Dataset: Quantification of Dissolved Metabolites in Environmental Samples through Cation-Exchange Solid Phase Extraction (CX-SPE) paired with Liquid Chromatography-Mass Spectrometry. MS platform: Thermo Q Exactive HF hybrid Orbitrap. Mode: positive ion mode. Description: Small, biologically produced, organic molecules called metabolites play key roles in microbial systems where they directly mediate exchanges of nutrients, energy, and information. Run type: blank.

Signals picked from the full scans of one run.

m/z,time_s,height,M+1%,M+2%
209.117,100,2.7e4,-,-
171.102,101,6.6e4,-,-
211.133,101,5.7e4,-,-
232.133,101,5.5e4,-,-
492.324,101,5.5e4,-,-
288.290,101,5.1e4,-,-
254.175,101,5.0e4,-,-
238.165,101,4.6e4,-,-
169.086,101,4.5e4,-,-
268.212,101,4.1e4,-,-
224.201,101,4.0e4,-,-
77.039,101,3.8e4,-,-
258.170,101,3.7e4,-,-
274.201,101,3.6e4,-,-
141.091,101,3.6e4,-,-
286.201,101,3.5e4,-,-
475.297,101,2.9e4,-,-
160.023,101,2.5e4,-,-
222.149,102,9.2e4,-,-
183.138,102,6.1e4,-,-
147.102,102,5.9e4,-,-
262.144,102,5.8e4,-,-
283.249,102,4.7e4,-,-
121.101,102,4.3e4,-,-
205.122,102,3.9e4,-,-
188.128,102,3.8e4,-,-
695.145,102,3.7e4,-,-
238.123,102,3.6e4,-,-
214.180,102,3.6e4,-,-
93.070,102,3.5e4,-,-
211.169,102,3.4e4,-,-
296.243,103,9.0e4,-,-
446.168,103,8.2e4,-,-
252.217,103,6.1e4,-,-
503.123,103,6.0e4,-,-
97.065,103,5.8e4,-,-
187.097,103,5.0e4,-,-
224.128,103,5.0e4,-,-
220.133,103,4.1e4,-,-
186.221,103,4.1e4,-,-
191.143,103,4.0e4,-,-
113.060,103,3.6e4,-,-
252.102,103,3.5e4,-,-
506.040,103,3.5e4,-,-
313.143,103,3.5e4,-,-
99.044,103,2.9e4,-,-
273.167,103,2.9e4,-,-
175.098,103,2.6e4,-,-
95.086,104,9.8e4,-,-
106.053,104,8.8e4,-,-
232.170,104,7.5e4,-,-
656.252,104,7.2e4,-,-
384.222,104,6.7e4,-,-
186.149,104,6.4e4,-,-
105.070,104,5.7e4,-,-
233.078,104,5.5e4,-,-
293.164,104,4.8e4,-,-
191.106,104,4.5e4,-,-
192.102,104,4.3e4,-,-
396.168,104,3.7e4,-,-
371.092,104,3.3e4,-,-
266.139,104,3.2e4,-,-
133.101,104,3.2e4,-,-
391.189,104,3.1e4,-,-
127.075,104,2.7e4,-,-
140.986,104,2.7e4,-,-
197.117,104,2.5e4,-,-
209.154,105,9.0e4,-,-
227.164,105,6.1e4,-,-
169.122,105,5.8e4,-,-
123.117,105,5.5e4,-,-
170.027,105,4.8e4,-,-
161.096,105,4.8e4,-,-
151.112,105,4.7e4,-,-
294.032,105,4.5e4,-,-
243.149,105,4.2e4,-,-
236.185,105,3.9e4,-,-
262.165,105,3.9e4,-,-
218.139,105,3.9e4,-,-
204.138,105,3.6e4,-,-
474.144,105,3.3e4,-,-
290.232,105,3.2e4,-,-
236.081,105,2.9e4,-,-
237.169,106,1.1e5,-,-
204.102,106,9.3e4,-,-
366.311,106,9.0e4,-,-
241.227,106,9.0e4,-,-
208.154,106,7.4e4,-,-
246.170,106,5.3e4,-,-
178.086,106,4.8e4,-,-
189.091,106,4.5e4,-,-
218.117,106,4.2e4,-,-
166.144,106,4.2e4,-,-
230.085,107,8.5e4,-,-
79.042,107,6.3e4,-,-
164.107,107,5.9e4,-,-
252.159,107,2.7e4,-,-
131.107,107,5.7e4,-,-
354.311,107,5.2e4,-,-
227.328,107,4.6e4,-,-
88.022,107,4.2e4,-,-
81.070,107,3.8e4,-,-
217.191,107,3.7e4,-,-
155.107,108,8.3e4,-,-
165.091,108,5.1e4,-,-
201.091,108,4.1e4,-,-
120.081,108,3.7e4,-,-
93.070,108,3.4e4,-,-
169.134,108,2.7e4,-,-
273.147,108,2.6e4,-,-
114.066,108,2.3e4,-,-
150.091,109,8.5e4,-,-
190.123,109,7.2e4,-,-
149.096,109,6.9e4,-,-
476.306,109,6.6e4,-,-
215.125,109,5.7e4,-,-
237.196,109,5.6e4,-,-
98.097,109,4.7e4,-,-
226.199,109,4.5e4,-,-
678.995,109,4.1e4,-,-
230.186,109,3.9e4,-,-
228.159,109,3.8e4,-,-
126.077,109,3.7e4,-,-
152.071,109,3.2e4,-,-
131.162,109,2.9e4,-,-
208.133,110,8.6e4,-,-
165.102,110,7.8e4,-,-
196.118,110,6.2e4,-,-
353.207,110,5.3e4,-,-
209.138,110,4.9e4,-,-
229.227,110,4.8e4,-,-
107.049,110,4.3e4,-,-
84.081,110,4.0e4,-,-
206.118,110,3.7e4,-,-
438.179,110,3.4e4,-,-
411.260,110,2.7e4,-,-
680.480,110,2.4e4,-,-
158.096,111,6.5e4,-,-
184.819,111,4.2e4,-,-
183.523,111,4.1e4,-,-
230.118,111,3.9e4,-,-
722.509,111,3.5e4,-,-
346.270,111,2.8e4,-,-
250.144,111,2.7e4,-,-
131.118,112,1.0e5,-,-
152.128,112,9.2e4,-,-
168.138,112,8.5e4,-,-
223.154,112,7.8e4,-,-
405.199,112,7.1e4,-,-
288.228,112,5.8e4,-,-
187.079,112,4.8e4,-,-
202.123,112,4.4e4,-,-
170.154,112,4.4e4,-,-
156.081,112,3.9e4,-,-
240.181,112,3.5e4,-,-
268.154,112,3.0e4,-,-
229.118,112,2.9e4,-,-
136.087,113,1.1e5,-,-
128.107,113,1.0e5,-,-
166.123,113,4.8e4,-,-
154.097,113,4.8e4,-,-
144.081,113,3.6e4,-,-
227.323,113,3.6e4,-,-
182.118,114,6.2e4,-,-
122.060,114,6.2e4,-,-
467.151,114,4.8e4,-,-
270.112,114,3.9e4,-,-
210.149,114,3.9e4,-,-
210.091,114,3.5e4,-,-
106.065,114,2.0e4,-,-
134.090,115,5.2e4,-,-
314.180,115,3.7e4,-,-
226.107,115,3.0e4,-,-
313.143,115,2.3e4,-,-
188.107,116,7.4e4,-,-
327.201,116,4.5e4,-,-
180.138,116,3.7e4,-,-
484.057,116,3.2e4,-,-
331.201,116,2.6e4,-,-
174.091,116,2.5e4,-,-
366.211,116,2.0e4,-,-
115.076,117,8.4e4,-,-
125.060,117,8.3e4,-,-
154.123,117,5.4e4,-,-
667.161,117,3.7e4,-,-
150.112,117,3.1e4,-,-
115.123,117,2.7e4,-,-
285.181,118,7.2e4,-,-
284.197,118,6.6e4,-,-
222.113,118,5.2e4,-,-
224.186,118,4.2e4,-,-
244.154,118,3.8e4,-,-
121.029,118,3.8e4,-,-
339.264,118,3.0e4,-,-
199.097,118,2.8e4,-,-
138.969,118,2.4e4,-,-
286.012,119,1.0e5,-,-
152.107,119,8.6e4,-,-
343.295,119,7.3e4,-,-
130.065,119,5.3e4,-,-
